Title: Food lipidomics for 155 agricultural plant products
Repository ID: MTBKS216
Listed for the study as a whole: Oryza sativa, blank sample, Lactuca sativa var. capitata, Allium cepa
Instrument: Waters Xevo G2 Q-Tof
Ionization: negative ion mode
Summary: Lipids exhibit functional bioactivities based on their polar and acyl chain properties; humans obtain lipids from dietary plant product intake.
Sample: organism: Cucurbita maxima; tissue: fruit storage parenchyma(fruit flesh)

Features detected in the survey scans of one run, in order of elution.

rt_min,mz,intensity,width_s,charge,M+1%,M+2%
3.49,809.544,2.4e2,12,-,-,-
3.51,937.569,6.9e2,7,-,-,-
3.54,675.484,7.1e2,8,-,-,-
3.56,695.481,4.7e2,9,-,-,-
3.56,803.503,2.8e2,12,-,-,-
3.56,318.718,2.4e2,7,-,-,-
3.60,863.557,3.7e2,15,-,-,-
3.60,793.520,2.5e2,8,-,-,-
3.62,849.548,2.5e2,6,-,-,-
3.63,1362.691,3.0e2,5,-,-,-
3.65,769.508,6.5e2,7,1,37,-
3.65,672.467,2.2e2,3,-,-,-
3.67,694.486,4.4e2,13,-,-,-
3.67,987.592,3.3e2,10,-,-,-
3.67,758.514,2.4e2,6,-,-,-
3.69,1140.656,2.6e2,19,-,-,-
3.72,669.450,6.6e2,11,-,-,-
3.78,1591.054,4.0e2,8,-,-,-
3.78,798.533,3.2e2,10,1,33,-
3.81,1490.011,2.5e2,14,-,-,-
3.83,1515.043,2.2e2,8,-,-,-
3.85,795.524,3.4e2,7,1,60,-
3.85,974.617,2.7e2,11,-,-,-
3.91,123.056,3.5e2,6,-,-,-
3.91,1027.634,2.5e2,9,-,-,-
3.93,695.520,4.7e2,7,-,-,-
3.96,679.515,6.3e2,7,-,-,-
3.96,1501.067,6.0e2,9,-,-,-
3.96,775.532,4.6e2,12,-,-,-
4.03,740.519,7.4e2,11,-,-,-
4.03,1494.036,5.0e2,9,-,-,-
4.06,1507.030,5.5e2,11,-,-,-
4.06,736.515,4.8e2,10,-,-,-
4.06,746.515,3.2e2,6,-,-,-
4.06,106.041,2.4e2,14,-,-,-
4.09,794.555,5.9e2,12,-,-,-
4.09,1025.636,4.3e2,12,-,-,-
4.09,1523.069,2.7e2,13,-,-,-
4.09,187.947,2.2e2,15,-,-,-
4.11,980.594,6.9e2,4,-,-,-
4.11,1002.643,6.4e2,5,-,-,-
4.11,770.529,5.2e2,7,-,-,-
4.11,776.550,4.5e2,5,-,-,-
4.11,324.715,3.3e2,18,-,-,-
4.11,691.432,3.1e2,13,-,-,-
4.11,485.282,2.2e2,13,-,-,-
4.12,763.541,5.7e2,6,-,-,-
4.12,1055.612,5.4e2,4,-,-,-
4.12,1029.636,3.2e2,11,-,-,-
4.14,1105.696,4.3e2,5,-,-,-
4.14,693.441,4.1e2,9,-,-,-
4.14,1556.100,2.3e2,5,-,-,-
4.16,812.584,4.4e2,10,-,-,-
4.19,1472.049,4.8e2,7,-,-,-
4.21,875.500,4.1e2,7,-,-,-
4.21,1560.140,3.1e2,10,-,-,-
4.21,1498.064,3.0e2,7,-,-,-
4.21,896.564,2.3e2,9,-,-,-
4.23,768.547,6.3e2,11,-,-,-
4.23,1550.096,2.4e2,7,-,-,-
4.26,881.579,4.9e2,13,-,-,-
4.26,851.557,4.6e2,10,-,-,-
4.26,1499.095,4.2e2,9,-,-,-
4.26,771.542,3.2e2,8,-,-,-
4.26,137.033,2.5e2,8,-,-,-
4.26,671.479,2.3e2,16,-,-,-
4.30,1534.115,5.5e2,6,-,-,-
4.30,1533.092,4.3e2,7,-,-,-
4.30,845.561,3.2e2,7,-,-,-
4.32,918.621,5.7e2,6,-,-,-
4.32,670.455,3.1e2,7,-,-,-
4.32,977.637,2.2e2,9,-,-,-
4.33,322.717,2.8e2,11,-,-,-
4.33,116.023,2.7e2,10,-,-,-
4.33,123.057,2.6e2,3,-,-,-
4.35,1504.106,7.2e2,3,-,-,-
4.35,671.459,6.1e2,4,-,-,-
4.35,906.604,5.2e2,7,-,-,-
4.35,1027.672,3.2e2,5,-,-,-
4.37,1003.655,6.8e2,8,1,88,-
4.37,814.583,4.3e2,5,-,-,-
4.37,796.569,2.1e2,15,-,-,-
4.39,753.537,3.5e2,7,-,-,-
4.39,768.563,2.6e2,4,-,-,-
4.40,764.558,6.8e2,4,-,-,-
4.40,106.040,2.7e2,5,-,-,-
4.42,142.882,3.3e2,12,-,-,-
4.44,863.608,7.0e2,8,-,-,-
4.44,142.885,4.9e2,25,-,-,-
4.44,867.584,3.2e2,4,-,-,-
4.44,168.991,2.7e2,8,-,-,-
4.44,893.587,2.7e2,10,-,-,-
4.44,871.576,2.4e2,11,-,-,-
4.46,780.570,5.8e2,8,1,72,-
4.46,868.589,3.0e2,6,-,-,-
4.46,1564.166,2.5e2,10,-,-,-
4.47,794.555,6.0e2,6,-,-,-
4.47,823.547,4.6e2,10,-,-,-
4.47,853.562,2.8e2,8,-,-,-
4.53,1591.171,7.4e2,8,-,-,-
4.53,1502.108,4.4e2,4,-,-,-
4.53,693.461,3.3e2,13,-,-,-
4.55,882.545,7.1e2,5,1,74,-
4.56,847.579,6.6e2,11,1,61,-
4.56,813.562,4.8e2,10,-,-,-
4.56,834.588,3.4e2,9,-,-,-
4.56,691.438,2.8e2,10,-,-,-
4.56,136.048,2.3e2,11,-,-,-
4.57,1529.132,4.2e2,7,-,-,-
4.59,730.538,7.4e2,6,1,57,-
4.61,874.585,5.7e2,6,-,-,-
4.61,873.593,3.0e2,17,-,-,-
4.61,872.605,3.0e2,5,-,-,-
4.63,822.561,6.4e2,12,1,42,-
4.63,856.543,4.3e2,5,-,-,-
4.63,816.574,3.2e2,6,-,-,-
4.63,878.566,3.0e2,5,-,-,-
4.63,147.059,2.2e2,7,-,-,-
4.64,755.560,7.2e2,5,-,-,-
4.64,693.439,3.2e2,11,-,-,-
4.64,1563.140,2.6e2,6,-,-,-
4.66,839.602,7.0e2,8,-,-,-
4.66,815.586,7.0e2,5,-,-,-
4.66,848.596,2.7e2,3,-,-,-
4.67,853.538,7.5e2,7,-,-,-
4.67,840.590,6.3e2,10,-,-,-
4.67,144.881,5.7e2,4,-,-,-
4.67,993.676,4.0e2,4,-,-,-
4.67,1587.164,3.9e2,6,1,94,-
4.68,695.467,3.4e2,6,-,-,-
4.68,899.585,3.1e2,8,-,-,-
4.68,694.452,3.1e2,10,-,-,-
4.68,915.613,2.3e2,7,-,-,-
4.70,123.056,3.1e2,6,-,-,-
4.71,1561.148,3.5e2,9,-,-,-
4.71,806.579,3.0e2,9,-,-,-
4.71,913.619,2.7e2,10,-,-,-
4.74,896.593,5.0e2,8,-,-,-
4.76,869.608,7.6e2,7,-,-,-
4.76,857.602,7.2e2,8,-,-,-
4.76,281.248,5.0e2,6,-,-,-
4.76,1453.077,2.8e2,7,-,-,-
4.76,800.535,2.4e2,10,-,-,-
4.78,856.593,5.8e2,11,-,-,-
4.80,106.040,2.2e2,14,-,-,-
4.81,814.640,6.7e2,6,-,-,-
4.81,822.578,5.2e2,4,-,-,-
4.81,693.449,4.0e2,8,-,-,-
4.82,855.591,4.4e2,7,-,-,-
4.82,148.050,2.9e2,10,-,-,-
4.82,136.052,2.8e2,4,-,-,-
4.82,993.721,2.2e2,9,-,-,-
4.83,932.620,5.6e2,3,-,-,-
4.83,124.052,4.9e2,3,-,-,-
4.83,692.440,2.5e2,2,-,-,-
4.84,802.562,6.2e2,8,-,-,-
4.84,768.550,5.8e2,3,-,-,-
4.84,882.562,6.3e2,2,-,-,-
4.84,199.807,4.1e2,4,-,-,-
4.84,123.054,3.9e2,1,-,-,-
4.85,959.680,7.4e2,2,-,-,-
4.85,870.597,5.9e2,3,-,-,-
4.85,806.593,5.4e2,3,-,-,-
4.85,691.433,5.4e2,2,-,-,-
4.85,971.703,3.8e2,4,-,-,-
4.85,160.843,2.2e2,6,-,-,-
4.85,951.689,3.1e2,2,-,-,-
4.86,852.588,4.4e2,2,-,-,-
4.86,748.528,2.4e2,3,-,-,-
4.86,127.051,2.4e2,3,-,-,-
4.86,987.713,7.0e2,1,-,-,-
4.86,972.715,5.5e2,2,-,-,-
4.86,954.708,3.5e2,2,1,53,-
4.87,843.576,5.8e2,2,-,-,-
4.87,856.612,3.3e2,2,-,-,-
4.87,944.692,3.2e2,1,-,-,-
4.87,970.692,3.1e2,3,-,-,-
4.87,858.586,6.5e2,2,-,-,-
4.87,195.809,6.4e2,6,-,-,-
4.87,182.841,3.0e2,2,-,-,-
4.87,142.879,2.7e2,2,-,-,-
4.87,826.553,3.2e2,2,-,-,-
4.87,856.548,2.5e2,3,-,-,-
4.88,974.731,3.0e2,2,-,-,-
4.88,973.706,2.8e2,2,-,-,-
4.88,803.561,2.3e2,2,-,-,-
4.88,1175.777,3.9e2,2,-,-,-
4.88,697.475,3.7e2,3,-,-,-
4.88,320.712,3.5e2,7,-,-,-
4.88,969.693,2.8e2,3,-,-,-
4.88,485.283,2.8e2,1,-,-,-
4.89,322.717,2.8e2,2,-,-,-
4.89,943.683,2.8e2,11,-,-,-
4.89,100.930,5.7e2,1,-,-,-
4.89,651.477,3.4e2,3,-,-,-
4.89,813.540,2.4e2,2,-,-,-
4.89,858.603,5.4e2,1,-,-,-
4.89,802.537,4.8e2,2,-,-,-
4.89,847.574,3.3e2,1,-,-,-
4.89,800.540,2.2e2,3,-,-,-
4.90,843.500,3.1e2,2,-,-,-
4.90,696.460,2.6e2,3,-,-,-
4.90,891.654,2.5e2,3,-,-,-
4.91,199.803,4.2e2,5,-,-,-
4.91,882.573,2.4e2,2,-,-,-
4.91,806.602,4.3e2,1,-,-,-
4.91,856.532,4.2e2,2,-,-,-
4.91,219.842,3.1e2,4,-,-,-
4.91,100.936,2.3e2,5,-,-,-
4.92,695.468,5.4e2,4,-,-,-
4.92,693.459,5.1e2,5,1,64,-
4.92,142.883,3.7e2,2,-,-,-
4.92,840.572,4.1e2,2,-,-,-
4.92,821.559,4.0e2,2,-,-,-
4.92,961.694,3.2e2,2,-,-,-
4.92,767.408,2.3e2,3,-,-,-
4.92,936.664,2.3e2,1,-,-,-
4.93,847.598,3.4e2,2,-,-,-
4.93,747.511,2.9e2,2,-,-,-
4.93,963.664,4.2e2,2,-,-,-
4.93,760.572,2.6e2,2,-,-,-
4.93,162.839,2.2e2,2,-,-,-
4.94,771.575,4.7e2,2,-,-,-
4.94,987.699,4.4e2,4,-,-,-
4.94,673.476,3.3e2,3,-,-,-
4.94,692.435,2.9e2,2,-,-,-
4.95,834.604,5.2e2,3,-,-,-
4.95,965.711,3.6e2,2,-,-,-
4.95,759.577,3.3e2,2,-,-,-
4.95,814.560,2.5e2,4,-,-,-
4.95,946.700,4.5e2,2,-,-,-
4.95,856.627,2.4e2,2,1,55,-
4.95,802.555,6.4e2,3,-,-,-
4.95,693.444,5.2e2,10,-,-,-
4.95,221.843,4.3e2,3,-,-,-
4.95,843.609,4.0e2,2,-,-,-
4.96,989.711,4.7e2,6,-,-,-
4.96,142.881,3.4e2,4,-,-,-
4.96,829.585,2.6e2,1,-,-,-
4.96,771.561,2.5e2,3,-,-,-
4.96,137.008,4.1e2,2,-,-,-
4.96,848.586,2.8e2,2,-,-,-
4.97,199.803,6.7e2,3,-,-,-
4.97,882.557,4.8e2,3,-,-,-
4.97,963.692,3.8e2,1,-,-,-
4.97,124.049,2.4e2,1,-,-,-
4.97,127.049,2.2e2,2,-,-,-
4.97,691.429,7.0e2,6,-,-,-
4.97,965.742,3.3e2,2,-,-,-
4.98,793.576,6.5e2,2,-,-,-
4.98,828.572,5.7e2,4,-,-,-
4.98,219.848,2.6e2,2,-,-,-
4.98,697.479,4.7e2,1,-,-,-
4.98,988.700,4.5e2,3,-,-,-
4.98,859.616,4.2e2,5,-,-,-
4.99,946.703,6.7e2,3,-,-,-
4.99,859.629,6.6e2,4,-,-,-
4.99,910.578,5.1e2,2,-,-,-
4.99,973.720,4.9e2,6,-,-,-
4.99,826.571,4.4e2,2,-,-,-
4.99,100.932,3.1e2,2,-,-,-
4.99,989.733,3.1e2,4,-,-,-
4.99,823.573,2.7e2,3,-,-,-
4.99,987.697,3.8e2,2,-,-,-
5.00,929.705,4.4e2,2,-,-,-
5.00,782.571,3.6e2,1,-,-,-
5.00,797.585,2.6e2,2,-,-,-
5.00,821.564,4.5e2,5,-,-,-
5.00,785.589,7.4e2,3,-,-,-
5.00,320.714,5.3e2,2,-,-,-
5.00,695.474,4.5e2,2,-,-,-
5.00,818.592,4.3e2,2,-,-,-
5.00,974.712,2.1e2,3,-,-,-
5.01,858.624,7.0e2,4,-,-,-
5.01,795.560,6.5e2,3,-,-,-
5.01,947.701,3.9e2,3,-,-,-
5.01,219.846,3.2e2,4,-,-,-
5.01,692.422,2.7e2,3,-,-,-
5.02,926.618,6.3e2,2,-,-,-
5.02,929.715,5.4e2,2,1,81,-
5.02,144.884,3.7e2,4,-,-,-
5.02,855.545,2.9e2,2,-,-,-
5.03,956.713,5.1e2,3,-,-,-
5.03,802.552,4.1e2,2,-,-,-
5.03,973.736,3.9e2,3,-,-,-
5.03,806.584,3.3e2,3,-,-,-
5.03,160.839,2.3e2,2,-,-,-
5.03,875.663,7.5e2,4,1,51,-
5.03,828.648,4.5e2,2,-,-,-
5.03,849.583,4.4e2,2,-,-,-
5.04,961.683,6.2e2,2,1,64,-
5.04,891.652,5.3e2,4,-,-,-
5.04,805.576,5.1e2,2,-,-,-
5.04,782.564,2.7e2,2,-,-,-
5.04,182.839,2.2e2,2,-,-,-
5.04,322.708,5.2e2,1,-,-,-
5.04,859.619,4.0e2,2,-,-,-
5.04,160.843,2.2e2,3,-,-,-
5.05,860.631,4.0e2,2,-,-,-
5.05,1007.682,3.8e2,1,-,-,-
5.05,960.672,2.6e2,2,-,-,-
5.06,945.689,5.9e2,2,-,-,-
5.06,767.416,3.3e2,1,-,-,-
5.06,840.573,2.6e2,2,-,-,-
5.06,693.450,7.5e2,5,-,-,-
5.06,695.471,3.7e2,2,-,-,-
5.07,843.612,5.0e2,2,-,-,-
5.07,673.477,4.8e2,2,-,-,-
5.07,828.654,4.5e2,3,-,-,-
5.07,1023.663,2.8e2,1,-,-,-
5.07,845.601,2.2e2,2,-,-,-
5.07,864.614,4.5e2,2,-,-,-
5.08,828.576,4.6e2,2,-,-,-
5.08,858.631,3.6e2,6,-,-,-
5.08,989.714,2.5e2,4,-,-,-
5.08,946.630,2.4e2,4,-,-,-
5.08,955.723,6.9e2,8,-,-,-
5.08,957.730,5.0e2,1,-,-,-
5.08,696.478,2.9e2,4,-,-,-
5.10,322.714,3.3e2,2,-,-,-
5.10,964.710,5.2e2,5,-,-,-
5.10,870.636,2.5e2,3,-,-,-
5.11,670.448,6.4e2,5,-,-,-
5.11,969.691,5.6e2,1,-,-,-
5.11,944.672,4.7e2,3,-,-,-
5.11,120.057,3.1e2,3,-,-,-
5.11,818.605,2.2e2,3,-,-,-
5.11,136.051,5.7e2,1,-,-,-
5.11,697.489,4.8e2,4,-,-,-
5.11,872.621,3.1e2,2,-,-,-
5.12,844.614,4.0e2,5,-,-,-
5.12,823.568,3.2e2,2,1,34,-
5.12,160.841,4.5e2,1,-,-,-
5.12,322.719,3.4e2,3,-,-,-
5.12,485.281,2.3e2,1,-,-,-
5.13,599.527,6.7e2,5,-,-,-
5.13,600.522,4.6e2,2,-,-,-
5.13,627.557,7.4e2,2,-,-,-
5.13,969.703,4.2e2,4,-,-,-
5.13,106.039,2.8e2,5,-,-,-
5.13,849.604,2.6e2,4,-,-,-
5.14,804.578,7.2e2,3,-,-,-
5.14,803.570,2.8e2,1,-,-,-
5.14,221.845,2.3e2,2,-,-,-
5.14,965.718,2.2e2,2,-,-,-
5.15,934.653,5.8e2,2,-,-,-
5.15,199.804,5.5e2,3,-,-,-
5.15,840.565,4.4e2,5,-,-,-
5.15,817.591,2.6e2,2,-,-,-
5.15,110.037,2.4e2,1,-,-,-
5.15,833.622,3.7e2,2,-,-,-
5.15,142.880,3.0e2,2,-,-,-
5.15,966.704,2.5e2,2,-,-,-
5.15,856.629,6.0e2,5,-,-,-
5.15,697.471,3.9e2,3,-,-,-
5.15,144.883,3.6e2,4,-,-,-
5.15,160.846,2.6e2,2,-,-,-
5.16,972.718,5.4e2,3,-,-,-
5.16,842.586,5.3e2,2,-,-,-
5.16,872.600,3.8e2,2,-,-,-
5.16,948.732,2.8e2,2,-,-,-
5.16,992.738,2.2e2,2,-,-,-
5.16,832.601,7.1e2,2,-,-,-
5.16,802.553,2.4e2,2,-,-,-
5.17,989.727,5.0e2,4,-,-,-
5.17,937.690,5.0e2,2,1,45,-
5.17,980.702,3.8e2,3,-,-,-
5.17,845.611,3.8e2,3,-,-,-
5.17,848.595,3.0e2,1,-,-,-
5.18,979.711,2.9e2,4,-,-,-
5.18,831.597,6.4e2,3,-,-,-
5.18,134.033,3.1e2,1,-,-,-
5.18,857.649,2.6e2,2,-,-,-
5.18,169.880,2.4e2,3,-,-,-
5.18,804.576,6.0e2,3,-,-,-
5.18,826.558,2.5e2,3,-,-,-
5.19,199.804,6.5e2,1,-,-,-
5.19,100.934,4.6e2,1,-,-,-
5.19,846.634,3.6e2,4,-,-,-
5.19,943.695,3.2e2,3,1,84,-
5.19,859.638,3.5e2,2,-,-,-
5.20,320.717,6.4e2,1,-,-,-
5.20,673.484,4.1e2,2,-,-,-
5.20,653.495,3.9e2,4,-,-,-
5.20,221.847,3.5e2,3,-,-,-
5.20,695.463,4.5e2,7,-,-,-
5.20,692.439,4.1e2,4,-,-,-
5.21,971.706,6.0e2,3,1,60,-
5.21,951.685,5.0e2,2,1,44,-
5.21,762.589,3.7e2,4,-,-,-
5.21,854.625,4.6e2,2,-,-,-
5.21,931.721,3.0e2,3,-,-,-
5.21,840.585,3.1e2,2,-,-,-
5.21,968.713,2.5e2,4,-,-,-
5.22,761.592,6.9e2,3,-,-,-
5.22,932.694,5.3e2,2,-,-,-
5.22,970.700,3.8e2,3,-,-,-
5.22,691.430,6.1e2,3,-,-,-
5.22,797.602,5.6e2,5,-,-,-
5.22,828.598,5.6e2,3,-,-,-
